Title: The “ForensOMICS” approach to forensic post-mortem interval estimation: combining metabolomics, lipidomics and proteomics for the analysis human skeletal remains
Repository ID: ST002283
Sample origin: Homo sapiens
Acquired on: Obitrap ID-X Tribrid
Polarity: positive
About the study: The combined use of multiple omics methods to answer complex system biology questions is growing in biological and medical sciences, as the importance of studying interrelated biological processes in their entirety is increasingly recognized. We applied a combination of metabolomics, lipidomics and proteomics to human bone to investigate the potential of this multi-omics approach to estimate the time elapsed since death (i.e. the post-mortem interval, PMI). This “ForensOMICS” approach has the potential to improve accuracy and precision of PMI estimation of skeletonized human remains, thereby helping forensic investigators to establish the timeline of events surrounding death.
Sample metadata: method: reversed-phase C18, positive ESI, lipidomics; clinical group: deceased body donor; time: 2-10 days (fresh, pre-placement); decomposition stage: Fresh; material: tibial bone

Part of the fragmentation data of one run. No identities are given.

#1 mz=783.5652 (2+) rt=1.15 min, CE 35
144.823 / 24.5, 173.456 / 100.0, 173.466 / 82.9, 191.165 / 24.2, 232.735 / 24.9, 385.725 / 24.7, 819.624 / 25.9, 1412.017 / 25.3, 1521.035 / 27.1, 1522.055 / 39.3

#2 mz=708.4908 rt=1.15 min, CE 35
89.060 / 20.1, 133.087 / 13.4, 327.079 / 24.1, 383.144 / 52.1, 439.208 / 67.5, 495.271 / 100.0, 551.334 / 41.7, 607.398 / 44.2, 663.460 / 82.2, 708.500 / 95.0

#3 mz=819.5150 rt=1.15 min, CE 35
112.923 / 48.0, 120.030 / 48.1, 121.904 / 51.8, 129.124 / 55.2, 133.086 / 57.3, 177.113 / 100.0, 213.091 / 70.2, 224.221 / 69.8, 250.040 / 71.9, 614.039 / 67.0

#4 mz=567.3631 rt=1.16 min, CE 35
75.948 / 43.1, 86.001 / 44.8, 87.044 / 48.5, 89.060 / 74.3, 199.975 / 48.8, 221.854 / 44.8, 294.879 / 100.0, 519.460 / 45.1, 521.220 / 48.2, 550.135 / 57.2

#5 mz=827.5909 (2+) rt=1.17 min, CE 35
167.981 / 6.8, 169.619 / 6.9, 173.458 / 100.0, 173.467 / 26.3, 195.029 / 6.7, 265.810 / 7.8, 616.909 / 8.3, 663.376 / 8.0, 1193.439 / 9.8, 1422.837 / 10.0

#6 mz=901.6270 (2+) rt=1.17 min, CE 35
173.462 / 100.0, 253.569 / 9.9, 295.744 / 10.1, 306.632 / 9.4, 360.474 / 9.6, 428.556 / 9.7, 703.856 / 9.4, 807.158 / 10.2, 1096.643 / 11.6, 1114.073 / 12.9

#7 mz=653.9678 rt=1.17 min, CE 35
87.044 / 61.8, 89.060 / 100.0, 133.086 / 61.8, 164.920 / 63.3, 164.948 / 65.7, 172.120 / 63.2, 279.825 / 60.4, 332.370 / 61.7, 473.776 / 58.3, 574.151 / 62.0

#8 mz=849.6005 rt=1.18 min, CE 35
153.005 / 68.9, 213.081 / 85.6, 245.732 / 79.7, 329.286 / 81.8, 418.710 / 87.5, 573.188 / 99.1, 578.635 / 93.7, 609.486 / 100.0, 723.943 / 86.4, 752.788 / 90.3

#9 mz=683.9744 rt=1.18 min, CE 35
89.060 / 100.0, 110.895 / 40.3, 133.086 / 44.3, 197.139 / 46.6, 205.087 / 45.6, 420.911 / 44.5, 538.789 / 50.3

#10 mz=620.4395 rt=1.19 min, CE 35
89.060 / 28.7, 121.065 / 13.6, 133.086 / 28.5, 164.119 / 10.9, 228.254 / 11.8, 233.190 / 17.3, 277.217 / 21.0, 491.288 / 16.4, 603.411 / 19.4, 620.443 / 100.0

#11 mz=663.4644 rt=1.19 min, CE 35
79.108 / 8.5, 141.926 / 8.9, 327.080 / 22.0, 383.142 / 18.8, 439.204 / 46.4, 484.089 / 9.4, 495.267 / 74.6, 551.328 / 30.0, 607.393 / 23.8, 663.465 / 100.0

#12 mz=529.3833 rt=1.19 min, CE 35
89.060 / 100.0, 133.086 / 93.0, 198.152 / 56.6, 283.714 / 48.5, 429.228 / 46.3

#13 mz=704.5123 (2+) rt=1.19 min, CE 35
173.458 / 100.0, 221.152 / 8.2, 366.305 / 9.1, 375.198 / 9.1, 521.669 / 9.8, 665.689 / 10.6, 745.527 / 11.0, 745.593 / 15.4, 791.603 / 9.2, 967.737 / 9.3

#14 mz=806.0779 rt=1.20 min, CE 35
89.060 / 100.0, 98.045 / 39.7, 133.086 / 91.7, 166.904 / 51.3, 217.778 / 54.7, 223.822 / 62.4, 251.033 / 61.3, 381.106 / 71.7, 519.197 / 71.4, 753.633 / 81.1

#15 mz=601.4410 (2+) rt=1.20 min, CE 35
114.431 / 15.1, 133.086 / 46.7, 145.076 / 14.8, 167.614 / 15.3, 173.456 / 100.0, 173.466 / 68.4, 197.260 / 16.4, 244.154 / 23.2, 415.256 / 18.5, 642.066 / 19.4

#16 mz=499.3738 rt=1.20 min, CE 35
89.060 / 63.7, 164.921 / 100.0, 197.071 / 53.7, 226.952 / 55.7, 294.878 / 65.9, 364.829 / 59.5, 375.382 / 66.1

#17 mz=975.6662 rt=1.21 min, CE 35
139.904 / 56.2, 157.856 / 52.4, 169.063 / 54.1, 194.866 / 65.0, 314.996 / 72.3, 490.073 / 73.5, 689.278 / 72.7, 806.718 / 71.4, 915.999 / 86.4, 943.861 / 100.0

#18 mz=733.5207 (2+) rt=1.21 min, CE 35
133.086 / 13.5, 139.082 / 7.5, 173.458 / 100.0, 175.660 / 7.8, 176.626 / 7.3, 209.871 / 7.7, 313.807 / 10.0, 736.592 / 9.0, 776.663 / 9.0, 1141.370 / 9.5

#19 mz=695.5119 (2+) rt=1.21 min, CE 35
133.086 / 14.0, 147.338 / 15.8, 147.347 / 17.1, 147.357 / 42.2, 147.368 / 27.7, 147.376 / 15.5, 147.385 / 11.7, 173.461 / 100.0, 183.227 / 11.4, 1168.728 / 15.8

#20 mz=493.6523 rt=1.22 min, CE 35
89.060 / 100.0, 98.864 / 56.7, 133.086 / 52.1, 140.814 / 51.7, 157.161 / 48.5, 432.924 / 56.8

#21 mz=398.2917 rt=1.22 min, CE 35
152.863 / 8.3, 158.580 / 8.7, 173.452 / 28.6, 173.459 / 100.0, 173.467 / 30.6, 173.474 / 15.1, 252.451 / 8.3, 272.704 / 8.5

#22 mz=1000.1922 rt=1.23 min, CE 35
120.869 / 54.1, 243.814 / 67.3, 257.165 / 75.5, 300.027 / 70.7, 346.161 / 72.2, 382.421 / 75.3, 525.031 / 100.0, 629.830 / 91.3, 660.866 / 91.5, 847.710 / 81.6

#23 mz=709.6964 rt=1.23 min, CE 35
81.871 / 36.4, 89.060 / 89.1, 133.087 / 62.5, 296.814 / 36.7, 318.994 / 43.5, 489.246 / 38.0, 496.274 / 71.4, 594.803 / 36.1, 629.736 / 37.6, 664.465 / 100.0

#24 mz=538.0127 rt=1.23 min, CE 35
76.033 / 33.9, 89.060 / 100.0, 104.912 / 46.8, 133.086 / 63.8, 167.796 / 37.5, 230.824 / 41.1, 454.763 / 58.9

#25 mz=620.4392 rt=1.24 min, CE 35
87.044 / 10.1, 89.060 / 16.8, 133.086 / 15.3, 233.190 / 13.4, 266.194 / 9.8, 277.217 / 28.4, 409.345 / 11.7, 491.284 / 11.7, 603.411 / 27.5, 620.443 / 100.0

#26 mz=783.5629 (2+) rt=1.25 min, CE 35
133.086 / 15.6, 169.351 / 9.1, 173.458 / 100.0, 173.467 / 21.0, 239.358 / 10.5, 279.885 / 10.2, 775.548 / 13.3, 850.905 / 13.6, 1031.442 / 10.9, 1302.218 / 13.2

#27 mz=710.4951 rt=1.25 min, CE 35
89.060 / 91.1, 102.979 / 29.4, 133.082 / 33.2, 133.087 / 100.0, 177.113 / 33.3, 367.407 / 30.4, 381.289 / 34.7, 404.298 / 32.2, 616.102 / 35.5, 649.811 / 32.0

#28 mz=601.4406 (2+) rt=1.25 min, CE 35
133.086 / 40.8, 173.456 / 88.4, 173.465 / 100.0, 177.112 / 20.4, 236.770 / 17.2, 421.738 / 16.1, 587.898 / 19.3, 659.938 / 25.9, 719.517 / 20.0, 725.331 / 20.9

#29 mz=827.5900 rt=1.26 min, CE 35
89.060 / 100.0, 133.086 / 53.1, 143.815 / 49.1, 211.752 / 45.3, 227.890 / 55.8, 499.831 / 57.9, 610.031 / 60.7, 628.222 / 68.2, 722.412 / 62.5, 756.996 / 61.9

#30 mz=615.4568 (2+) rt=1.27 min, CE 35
133.086 / 12.4, 173.460 / 100.0, 691.881 / 8.1, 693.052 / 8.8, 694.801 / 8.1, 724.122 / 8.0, 799.471 / 10.3, 980.189 / 9.1, 1009.509 / 9.0, 1209.213 / 8.6

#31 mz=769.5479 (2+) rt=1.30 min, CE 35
133.086 / 31.4, 167.221 / 6.7, 173.458 / 100.0, 177.112 / 15.4, 221.139 / 9.8, 254.235 / 8.5, 275.012 / 7.5, 427.010 / 8.2, 704.779 / 8.5, 921.656 / 11.2

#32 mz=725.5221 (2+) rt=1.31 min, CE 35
133.086 / 97.8, 173.460 / 100.0, 177.112 / 42.3, 178.115 / 10.0, 199.125 / 8.8, 221.139 / 19.0, 341.342 / 11.7, 385.372 / 9.4, 717.511 / 14.9, 788.414 / 8.6

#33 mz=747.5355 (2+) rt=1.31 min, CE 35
133.086 / 46.2, 173.455 / 76.2, 173.465 / 100.0, 177.112 / 47.0, 240.839 / 13.0, 304.134 / 12.8, 443.300 / 13.4, 960.377 / 13.3, 1049.663 / 14.0, 1089.502 / 15.2

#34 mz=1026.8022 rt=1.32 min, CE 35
117.091 / 13.9, 133.086 / 100.0, 166.089 / 12.3, 175.097 / 17.3, 177.112 / 38.3, 199.126 / 15.1, 221.139 / 19.4, 415.250 / 15.9, 453.113 / 15.2, 494.420 / 17.3

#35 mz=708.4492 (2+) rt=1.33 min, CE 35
133.086 / 39.8, 173.461 / 100.0, 177.112 / 17.5, 227.201 / 12.2, 439.204 / 14.6, 495.267 / 29.0, 551.329 / 21.1, 607.393 / 15.4, 663.453 / 35.5, 691.462 / 9.8

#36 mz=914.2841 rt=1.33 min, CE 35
173.461 / 100.0, 177.112 / 26.5, 221.138 / 8.2, 242.891 / 7.8, 256.670 / 7.9, 426.240 / 8.8, 700.729 / 9.8, 747.848 / 9.0, 840.698 / 10.0, 914.288 / 17.5

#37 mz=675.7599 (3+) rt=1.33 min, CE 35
173.459 / 100.0, 175.098 / 10.5, 177.112 / 54.0, 221.138 / 47.9, 243.152 / 21.9, 283.176 / 17.4, 311.943 / 10.0, 397.243 / 9.5, 486.198 / 9.8, 1223.535 / 9.8

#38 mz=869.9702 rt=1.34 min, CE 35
133.086 / 100.0, 146.094 / 35.8, 177.112 / 42.3, 215.993 / 34.0, 307.700 / 35.4, 356.065 / 43.6, 419.160 / 36.1, 435.751 / 40.0, 491.298 / 35.9, 834.417 / 46.1

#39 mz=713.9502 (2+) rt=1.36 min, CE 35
133.086 / 33.1, 173.461 / 100.0, 177.112 / 15.9, 203.934 / 7.0, 221.138 / 7.8, 243.151 / 7.2, 276.075 / 7.1, 640.776 / 7.3, 656.769 / 7.2, 1093.054 / 7.0

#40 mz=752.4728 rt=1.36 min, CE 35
173.460 / 100.0, 177.112 / 19.7, 199.126 / 8.9, 221.139 / 17.1, 221.419 / 8.5, 227.201 / 15.8, 351.534 / 8.6, 432.960 / 8.1, 732.661 / 8.2, 735.490 / 15.4

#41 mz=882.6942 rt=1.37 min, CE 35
133.086 / 100.0, 173.144 / 33.6, 209.910 / 27.3, 235.243 / 28.9, 260.760 / 28.9, 280.040 / 32.1, 303.069 / 30.6, 509.216 / 36.2, 622.825 / 38.3, 790.592 / 34.1

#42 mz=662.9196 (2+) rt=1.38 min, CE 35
133.086 / 31.8, 173.454 / 24.5, 173.463 / 100.0, 177.112 / 15.0, 275.066 / 6.3, 383.143 / 8.7, 439.204 / 9.2, 495.268 / 20.8, 551.330 / 13.5, 607.388 / 6.9

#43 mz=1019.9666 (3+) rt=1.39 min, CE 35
173.459 / 100.0, 242.384 / 15.8, 253.857 / 17.6, 469.325 / 15.9, 483.350 / 19.6, 525.841 / 16.0, 594.502 / 18.9, 887.488 / 18.4, 1003.476 / 18.8, 1286.987 / 16.9

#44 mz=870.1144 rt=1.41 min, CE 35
133.086 / 100.0, 177.112 / 82.0, 221.782 / 35.3, 251.192 / 34.0, 283.969 / 36.7, 290.730 / 36.3, 302.236 / 37.9, 381.139 / 43.9, 439.817 / 37.7, 497.876 / 40.8

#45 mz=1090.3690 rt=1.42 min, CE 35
120.064 / 70.6, 164.094 / 60.6, 171.077 / 81.0, 197.179 / 72.4, 201.093 / 74.6, 251.151 / 76.6, 295.935 / 80.5, 312.832 / 75.6, 591.569 / 97.6, 983.110 / 100.0

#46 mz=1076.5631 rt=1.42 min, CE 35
116.028 / 67.4, 119.926 / 70.5, 140.880 / 69.0, 148.927 / 72.7, 163.052 / 75.4, 173.178 / 72.3, 246.286 / 87.1, 329.372 / 97.1, 406.745 / 100.0, 442.518 / 95.9

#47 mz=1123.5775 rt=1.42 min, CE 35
133.086 / 67.5, 162.822 / 62.5, 224.800 / 68.6, 234.793 / 75.5, 438.242 / 65.0, 505.379 / 71.3, 680.990 / 72.3, 825.429 / 81.1, 877.028 / 79.6, 1097.551 / 100.0

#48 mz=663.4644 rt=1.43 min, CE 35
87.986 / 3.5, 89.060 / 5.7, 327.079 / 9.0, 332.152 / 3.0, 383.144 / 11.4, 439.206 / 12.5, 495.269 / 24.1, 551.330 / 7.9, 607.395 / 13.4, 663.469 / 100.0

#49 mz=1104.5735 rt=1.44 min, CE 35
114.068 / 43.1, 146.056 / 46.4, 171.077 / 100.0, 263.898 / 55.9, 264.772 / 59.8, 384.921 / 64.3, 428.935 / 61.8, 675.726 / 62.0, 780.343 / 72.3, 1104.573 / 72.0

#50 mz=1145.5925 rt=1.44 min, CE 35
110.964 / 46.6, 119.968 / 57.0, 408.966 / 75.5, 411.727 / 72.8, 508.137 / 85.0, 648.516 / 61.6, 660.370 / 65.3, 837.396 / 69.5, 1097.390 / 70.2, 1145.579 / 100.0

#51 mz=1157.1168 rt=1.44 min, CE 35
127.087 / 57.3, 171.076 / 100.0, 299.104 / 65.9, 356.775 / 55.9, 366.216 / 52.9, 622.245 / 63.7, 716.247 / 60.4, 787.913 / 58.7, 883.477 / 63.6, 1105.358 / 70.8

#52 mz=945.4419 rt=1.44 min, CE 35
119.945 / 72.4, 119.957 / 79.6, 186.111 / 76.9, 313.127 / 87.6, 331.153 / 88.1, 335.772 / 82.2, 416.994 / 100.0, 423.730 / 90.6, 764.106 / 92.8, 937.272 / 96.8

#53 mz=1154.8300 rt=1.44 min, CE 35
135.037 / 50.2, 156.050 / 59.2, 171.076 / 83.1, 345.877 / 76.6, 410.104 / 73.2, 429.462 / 70.5, 643.577 / 71.8, 898.265 / 76.3, 1104.503 / 100.0, 1119.520 / 82.7

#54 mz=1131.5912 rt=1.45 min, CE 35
146.087 / 66.5, 148.045 / 63.8, 148.871 / 64.1, 171.077 / 100.0, 185.221 / 61.2, 229.138 / 69.3, 309.677 / 70.3, 403.410 / 68.7, 502.940 / 77.4, 905.904 / 82.8

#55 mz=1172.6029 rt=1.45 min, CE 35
127.086 / 69.7, 169.929 / 69.6, 171.077 / 76.1, 171.843 / 68.4, 357.917 / 76.1, 655.919 / 77.4, 679.382 / 100.0, 814.543 / 86.9, 904.414 / 80.7, 1061.877 / 96.7

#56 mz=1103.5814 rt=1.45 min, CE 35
120.836 / 63.1, 171.077 / 89.5, 175.190 / 65.4, 252.986 / 73.1, 258.045 / 80.8, 442.853 / 83.8, 461.078 / 89.7, 797.267 / 88.2, 1103.586 / 100.0

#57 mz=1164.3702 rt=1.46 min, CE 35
127.087 / 66.4, 147.914 / 58.7, 171.077 / 92.8, 236.749 / 66.4, 238.096 / 62.7, 308.357 / 67.6, 439.965 / 68.8, 912.516 / 77.6, 982.534 / 73.8, 1150.248 / 100.0

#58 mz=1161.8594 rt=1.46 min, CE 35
119.923 / 54.5, 144.877 / 56.0, 161.914 / 69.7, 165.114 / 59.0, 171.077 / 76.8, 243.092 / 72.5, 244.953 / 79.6, 320.175 / 81.3, 575.772 / 80.2, 593.824 / 100.0

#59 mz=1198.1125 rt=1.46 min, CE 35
152.947 / 46.5, 154.838 / 48.5, 159.035 / 45.4, 171.077 / 100.0, 205.084 / 59.4, 249.779 / 56.7, 542.979 / 74.2, 1016.557 / 72.3

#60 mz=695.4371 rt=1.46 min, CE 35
87.044 / 36.5, 89.060 / 100.0, 103.010 / 29.2, 133.086 / 77.2, 145.182 / 31.5, 177.112 / 46.8, 200.834 / 29.1, 488.034 / 25.2, 604.497 / 25.1

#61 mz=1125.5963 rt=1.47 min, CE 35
133.086 / 96.7, 135.087 / 71.1, 190.042 / 82.2, 198.762 / 100.0, 204.065 / 87.3, 236.010 / 85.0, 284.049 / 91.3, 365.667 / 87.2, 365.971 / 97.7, 509.916 / 94.1

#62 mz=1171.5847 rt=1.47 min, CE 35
171.077 / 100.0, 194.218 / 48.0, 222.043 / 48.0, 298.271 / 52.6, 377.850 / 52.7, 543.259 / 59.2, 591.782 / 51.4, 844.430 / 61.8, 945.164 / 62.0, 1005.120 / 56.8

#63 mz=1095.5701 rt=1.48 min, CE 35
119.955 / 18.2, 162.915 / 17.4, 171.077 / 31.4, 192.837 / 19.6, 250.235 / 20.8, 397.950 / 20.6, 524.061 / 22.0, 623.748 / 24.3, 920.887 / 24.7, 1095.562 / 100.0

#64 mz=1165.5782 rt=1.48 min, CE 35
127.086 / 97.5, 171.076 / 93.7, 342.672 / 96.5, 356.387 / 99.6, 420.396 / 89.5, 476.544 / 91.1, 508.587 / 100.0, 516.454 / 94.8, 662.503 / 98.4, 1075.995 / 95.9

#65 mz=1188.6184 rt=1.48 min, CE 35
127.086 / 17.5, 129.172 / 14.1, 143.082 / 22.4, 166.903 / 14.8, 171.076 / 25.1, 231.223 / 17.8, 251.025 / 15.7, 467.048 / 18.6, 538.577 / 17.7, 1188.601 / 100.0

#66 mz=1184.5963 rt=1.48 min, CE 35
133.086 / 24.1, 171.076 / 30.3, 509.872 / 20.7, 551.453 / 19.0, 728.091 / 19.0, 731.492 / 19.4, 877.002 / 17.9, 992.717 / 19.9, 1169.573 / 21.4, 1184.599 / 100.0

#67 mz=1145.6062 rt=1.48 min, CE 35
129.102 / 83.8, 169.134 / 60.0, 171.076 / 100.0, 294.980 / 68.3, 502.690 / 76.6, 512.354 / 73.3, 519.269 / 68.8, 540.781 / 79.9, 665.342 / 69.7, 874.917 / 80.9

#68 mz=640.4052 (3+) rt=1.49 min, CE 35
173.459 / 100.0, 177.112 / 22.8, 199.125 / 11.8, 221.138 / 15.4, 229.651 / 6.0, 283.175 / 6.2, 323.984 / 5.7, 623.508 / 9.6, 774.485 / 7.9, 1298.024 / 5.7

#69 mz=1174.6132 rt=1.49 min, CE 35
127.087 / 21.8, 129.102 / 24.4, 171.076 / 34.8, 242.150 / 19.1, 427.304 / 18.7, 434.732 / 17.6, 507.735 / 18.4, 719.376 / 17.0, 1100.571 / 20.1, 1174.602 / 100.0

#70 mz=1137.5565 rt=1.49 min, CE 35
127.087 / 23.2, 131.081 / 16.7, 171.076 / 34.1, 356.732 / 19.6, 373.280 / 18.8, 567.548 / 25.7, 585.885 / 19.4, 727.679 / 21.3, 919.802 / 19.6, 1137.569 / 100.0

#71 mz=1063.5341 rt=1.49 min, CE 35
127.087 / 19.5, 155.082 / 25.6, 159.816 / 17.6, 171.077 / 18.1, 253.744 / 19.0, 468.673 / 22.9, 563.618 / 18.7, 606.627 / 19.6, 743.824 / 19.5, 1063.534 / 100.0

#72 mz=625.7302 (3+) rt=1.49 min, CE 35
173.459 / 100.0, 177.112 / 11.4, 221.139 / 8.1, 243.151 / 9.8, 353.218 / 7.7, 664.586 / 6.0, 666.455 / 5.9, 1061.824 / 5.6, 1098.669 / 5.5, 1235.986 / 6.1

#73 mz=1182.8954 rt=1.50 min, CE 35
171.077 / 100.0, 224.882 / 68.3, 273.915 / 79.6, 475.519 / 74.5, 485.895 / 71.8, 650.222 / 77.3, 805.156 / 80.2, 844.290 / 72.1, 1011.240 / 78.2, 1139.740 / 78.0

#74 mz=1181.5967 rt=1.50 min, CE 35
127.087 / 29.8, 150.004 / 23.4, 171.077 / 37.8, 242.113 / 23.6, 283.140 / 22.6, 548.389 / 25.2, 601.894 / 23.7, 741.878 / 22.7, 1077.641 / 23.3, 1181.586 / 100.0

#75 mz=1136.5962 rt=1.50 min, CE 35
115.086 / 15.5, 155.081 / 25.0, 171.077 / 35.1, 258.053 / 17.1, 281.300 / 17.0, 294.157 / 18.7, 641.005 / 19.1, 670.206 / 16.8, 956.173 / 18.7, 1136.600 / 100.0

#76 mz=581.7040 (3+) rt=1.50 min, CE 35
155.099 / 15.7, 173.457 / 100.0, 173.467 / 28.8, 177.112 / 70.8, 199.125 / 29.9, 221.139 / 51.0, 243.152 / 15.0, 265.165 / 12.2, 283.175 / 13.3, 353.219 / 14.2

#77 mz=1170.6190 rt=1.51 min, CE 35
127.087 / 45.6, 171.077 / 100.0, 197.956 / 51.7, 198.917 / 51.4, 226.119 / 68.2, 401.712 / 68.5, 467.705 / 59.6, 716.718 / 61.2, 877.158 / 74.4, 933.476 / 65.1

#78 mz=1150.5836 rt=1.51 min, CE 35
143.081 / 29.2, 171.076 / 36.2, 186.037 / 19.8, 227.165 / 19.5, 261.190 / 20.0, 328.830 / 20.2, 368.262 / 22.3, 476.858 / 25.4, 738.983 / 23.9, 1150.592 / 100.0

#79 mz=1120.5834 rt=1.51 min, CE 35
143.081 / 74.8, 155.082 / 76.5, 158.810 / 71.4, 226.119 / 100.0, 250.229 / 78.1, 687.535 / 92.6, 963.261 / 90.0

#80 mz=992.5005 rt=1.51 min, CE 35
127.087 / 11.9, 129.102 / 12.7, 133.086 / 20.4, 155.081 / 12.9, 171.077 / 22.7, 201.105 / 12.2, 546.131 / 12.4, 596.438 / 12.3, 977.503 / 16.4, 992.510 / 100.0

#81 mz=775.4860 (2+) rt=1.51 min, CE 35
133.086 / 100.0, 173.458 / 57.1, 173.467 / 16.0, 177.112 / 38.5, 199.125 / 16.8, 221.139 / 30.2, 353.219 / 12.6, 775.486 / 13.0, 1092.669 / 12.7, 1312.798 / 11.8

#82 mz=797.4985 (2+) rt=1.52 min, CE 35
133.086 / 100.0, 173.456 / 84.4, 173.466 / 50.3, 177.112 / 48.4, 304.964 / 11.3, 309.192 / 11.1, 1048.654 / 11.9, 1201.478 / 13.4, 1312.798 / 17.1, 1320.647 / 13.5

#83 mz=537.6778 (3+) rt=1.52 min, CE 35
155.099 / 15.0, 173.460 / 100.0, 175.097 / 11.4, 177.112 / 71.1, 199.126 / 22.9, 221.138 / 49.5, 243.152 / 21.7, 265.165 / 12.9, 283.176 / 13.2, 767.468 / 11.3

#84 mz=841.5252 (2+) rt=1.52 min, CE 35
173.458 / 100.0, 173.467 / 24.3, 177.112 / 27.7, 199.126 / 17.4, 221.139 / 25.8, 243.151 / 11.6, 309.192 / 9.4, 407.021 / 10.2, 425.600 / 10.0, 833.514 / 10.7

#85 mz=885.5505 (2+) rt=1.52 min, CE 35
147.339 / 17.4, 147.349 / 20.2, 147.359 / 41.7, 147.369 / 15.9, 171.077 / 27.2, 173.460 / 100.0, 177.113 / 37.8, 226.117 / 17.8, 516.211 / 16.4, 1081.534 / 16.0

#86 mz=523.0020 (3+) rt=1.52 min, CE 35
131.070 / 9.5, 133.086 / 100.0, 155.099 / 11.3, 173.461 / 44.0, 177.112 / 63.9, 199.125 / 20.4, 221.139 / 36.1, 243.152 / 12.2, 283.176 / 17.2, 327.202 / 9.4

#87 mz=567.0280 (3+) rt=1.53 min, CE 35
173.460 / 100.0, 173.467 / 16.7, 177.112 / 72.0, 199.125 / 28.4, 221.138 / 58.3, 243.152 / 19.9, 265.165 / 14.5, 283.176 / 16.2, 353.218 / 18.5, 767.460 / 12.9

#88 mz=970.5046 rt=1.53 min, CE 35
155.082 / 92.7, 171.076 / 100.0, 220.122 / 83.1, 226.119 / 70.7, 248.839 / 69.2, 256.769 / 71.1, 402.000 / 77.4, 430.505 / 75.8, 500.492 / 71.2, 926.148 / 84.1

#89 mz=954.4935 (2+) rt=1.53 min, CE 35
155.082 / 12.0, 173.456 / 22.9, 173.465 / 26.1, 226.119 / 9.8, 251.724 / 7.3, 254.114 / 13.0, 345.065 / 7.3, 566.090 / 7.4, 954.499 / 100.0, 1248.278 / 8.5

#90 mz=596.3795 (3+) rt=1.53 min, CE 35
173.458 / 100.0, 177.112 / 32.0, 199.125 / 16.9, 221.138 / 18.2, 229.652 / 14.7, 457.208 / 8.9, 566.451 / 8.6, 579.484 / 9.7, 611.936 / 8.8, 798.086 / 14.6

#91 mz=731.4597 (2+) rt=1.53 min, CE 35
133.086 / 100.0, 173.458 / 56.2, 177.112 / 55.6, 199.126 / 13.4, 221.138 / 25.0, 243.151 / 10.4, 265.165 / 14.3, 715.519 / 10.1, 1181.737 / 10.0, 1225.772 / 10.0

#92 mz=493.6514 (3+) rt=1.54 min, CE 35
133.086 / 100.0, 173.462 / 61.3, 177.112 / 68.0, 199.125 / 19.0, 221.139 / 33.5, 243.152 / 16.0, 283.176 / 13.4, 591.361 / 11.6, 823.109 / 11.4, 1127.198 / 8.8

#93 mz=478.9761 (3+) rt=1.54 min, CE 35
124.081 / 8.4, 133.086 / 100.0, 173.454 / 17.6, 173.464 / 51.3, 177.112 / 55.8, 199.126 / 23.7, 221.138 / 31.2, 243.152 / 13.8, 283.176 / 9.3, 303.713 / 8.3

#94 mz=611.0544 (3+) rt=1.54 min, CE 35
147.343 / 20.0, 147.352 / 32.5, 147.362 / 42.7, 173.461 / 100.0, 177.112 / 76.1, 199.126 / 32.0, 221.139 / 50.5, 243.150 / 18.8, 353.218 / 19.5, 1517.411 / 16.2

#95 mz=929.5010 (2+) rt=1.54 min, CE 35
169.134 / 14.4, 173.454 / 18.2, 173.463 / 100.0, 243.402 / 10.8, 396.194 / 12.0, 412.780 / 11.6, 785.956 / 11.5, 910.785 / 12.3, 957.062 / 11.7, 1342.892 / 12.9

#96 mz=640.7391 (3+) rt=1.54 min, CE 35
173.455 / 33.3, 173.464 / 100.0, 177.112 / 38.7, 199.126 / 17.1, 221.139 / 50.3, 356.307 / 12.6, 425.656 / 13.0, 623.511 / 24.9, 1359.600 / 13.1, 1522.100 / 13.8

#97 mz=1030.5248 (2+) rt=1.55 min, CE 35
171.077 / 13.2, 173.457 / 40.6, 173.466 / 18.1, 284.353 / 8.9, 599.812 / 9.0, 617.308 / 8.9, 785.630 / 9.0, 948.511 / 11.2, 1021.535 / 11.5, 1030.526 / 100.0

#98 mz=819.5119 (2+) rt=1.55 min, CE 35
155.082 / 16.6, 171.077 / 12.3, 173.461 / 100.0, 177.112 / 38.9, 199.125 / 19.7, 221.139 / 17.9, 251.665 / 12.8, 268.129 / 13.7, 309.192 / 13.0, 1268.780 / 13.3

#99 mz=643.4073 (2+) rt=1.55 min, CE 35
131.070 / 9.1, 133.086 / 100.0, 173.458 / 36.7, 177.112 / 49.3, 199.126 / 9.1, 221.139 / 24.4, 265.165 / 7.6, 283.175 / 9.0, 459.283 / 11.4, 634.896 / 7.1

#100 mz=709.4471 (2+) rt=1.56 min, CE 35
133.086 / 100.0, 173.462 / 30.3, 177.112 / 44.9, 199.126 / 10.3, 221.139 / 28.9, 243.152 / 9.9, 265.166 / 8.6, 283.176 / 6.9, 309.191 / 6.7, 353.218 / 8.2

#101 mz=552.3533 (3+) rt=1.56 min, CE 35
147.362 / 22.0, 155.099 / 18.9, 173.465 / 30.7, 177.112 / 100.0, 199.126 / 25.1, 221.139 / 79.2, 283.176 / 26.8, 353.218 / 17.2, 535.459 / 18.6, 784.488 / 14.5

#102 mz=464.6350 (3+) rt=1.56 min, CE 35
133.086 / 90.2, 155.099 / 9.0, 173.461 / 100.0, 177.112 / 42.6, 199.126 / 11.8, 221.139 / 22.1, 283.176 / 7.7, 447.404 / 9.4, 638.819 / 7.1, 918.215 / 8.0

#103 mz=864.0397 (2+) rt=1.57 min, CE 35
155.082 / 26.1, 171.077 / 15.7, 173.455 / 61.9, 173.465 / 100.0, 175.097 / 17.8, 177.112 / 43.2, 221.139 / 18.5, 226.119 / 29.3, 726.683 / 17.1, 1212.601 / 15.8

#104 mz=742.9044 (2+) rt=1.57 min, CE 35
127.087 / 10.0, 147.343 / 6.3, 147.352 / 10.4, 147.362 / 10.7, 155.082 / 16.4, 173.460 / 28.9, 226.119 / 11.8, 742.903 / 100.0, 838.452 / 6.8, 1034.570 / 7.2

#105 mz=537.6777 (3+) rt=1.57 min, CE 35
173.458 / 100.0, 173.467 / 40.1, 177.112 / 42.7, 178.699 / 11.7, 199.126 / 11.6, 221.139 / 42.5, 265.165 / 11.5, 289.911 / 11.6, 1064.552 / 12.8, 1553.469 / 13.1

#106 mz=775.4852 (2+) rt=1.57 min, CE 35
133.086 / 69.6, 173.458 / 100.0, 173.467 / 19.4, 177.112 / 18.2, 275.422 / 11.4, 377.123 / 10.4, 450.974 / 11.5, 538.924 / 11.3, 1298.499 / 12.2, 1332.777 / 12.5

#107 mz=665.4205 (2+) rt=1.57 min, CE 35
133.086 / 62.9, 173.462 / 100.0, 177.112 / 21.8, 199.126 / 10.6, 221.139 / 12.0, 243.152 / 12.3, 269.780 / 8.8, 274.684 / 9.2, 834.826 / 8.5, 1049.652 / 10.3

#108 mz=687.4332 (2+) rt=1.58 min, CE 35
133.086 / 80.1, 173.458 / 100.0, 177.112 / 52.2, 221.139 / 25.6, 237.722 / 12.6, 353.219 / 14.2, 503.308 / 12.8, 644.457 / 11.5, 667.059 / 12.6, 678.025 / 12.1

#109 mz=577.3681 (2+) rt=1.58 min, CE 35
133.086 / 100.0, 147.347 / 16.4, 147.357 / 32.8, 147.367 / 14.0, 147.377 / 13.1, 173.462 / 69.9, 177.112 / 46.2, 199.125 / 16.6, 221.139 / 26.5, 323.166 / 13.4

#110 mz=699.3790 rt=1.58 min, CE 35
86.061 / 39.9, 86.097 / 41.2, 120.082 / 36.0, 127.087 / 31.0, 129.103 / 28.4, 155.082 / 44.2, 171.078 / 34.0, 341.187 / 35.1, 612.608 / 29.7, 699.374 / 100.0

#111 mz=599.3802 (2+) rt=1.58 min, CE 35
133.086 / 100.0, 173.458 / 79.4, 177.113 / 38.9, 221.139 / 10.8, 294.101 / 9.7, 376.704 / 9.7, 415.254 / 23.4, 543.257 / 9.3, 583.438 / 13.2, 942.905 / 9.9

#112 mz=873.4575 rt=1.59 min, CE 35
133.086 / 32.8, 155.082 / 21.4, 169.134 / 16.1, 174.992 / 14.4, 242.150 / 17.3, 253.157 / 15.8, 294.152 / 16.2, 503.832 / 21.2, 742.605 / 18.6, 873.452 / 100.0

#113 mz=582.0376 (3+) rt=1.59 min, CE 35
147.353 / 53.5, 147.364 / 36.7, 155.082 / 35.1, 173.457 / 97.2, 173.466 / 48.9, 177.112 / 91.6, 199.126 / 64.5, 221.139 / 100.0, 283.176 / 32.8, 838.455 / 51.6

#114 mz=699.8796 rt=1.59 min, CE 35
86.060 / 44.7, 89.060 / 44.0, 120.081 / 47.0, 127.088 / 84.0, 129.103 / 80.4, 155.082 / 74.8, 169.135 / 66.2, 171.078 / 60.9, 197.130 / 47.7, 699.880 / 100.0

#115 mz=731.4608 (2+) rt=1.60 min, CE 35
133.086 / 100.0, 147.352 / 18.8, 147.362 / 30.3, 169.134 / 13.3, 171.077 / 12.3, 173.458 / 59.3, 173.467 / 15.2, 177.112 / 48.6, 221.139 / 31.0, 327.203 / 12.4

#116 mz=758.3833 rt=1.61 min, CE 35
86.060 / 61.1, 86.096 / 52.4, 115.086 / 64.5, 127.087 / 96.5, 129.102 / 59.4, 155.081 / 100.0, 169.134 / 64.3, 171.076 / 84.7, 671.314 / 57.3, 694.350 / 60.0

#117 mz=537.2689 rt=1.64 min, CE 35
89.060 / 65.7, 127.087 / 49.8, 129.103 / 51.8, 133.086 / 34.6, 177.112 / 34.4, 242.150 / 45.7, 268.129 / 35.0, 339.204 / 49.5, 473.215 / 33.1, 537.264 / 100.0

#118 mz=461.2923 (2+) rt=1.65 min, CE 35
121.065 / 100.0, 129.102 / 16.4, 133.086 / 55.7, 165.091 / 39.2, 173.462 / 57.1, 177.112 / 25.1, 209.117 / 16.5, 265.127 / 16.4, 348.165 / 16.8, 768.537 / 30.8
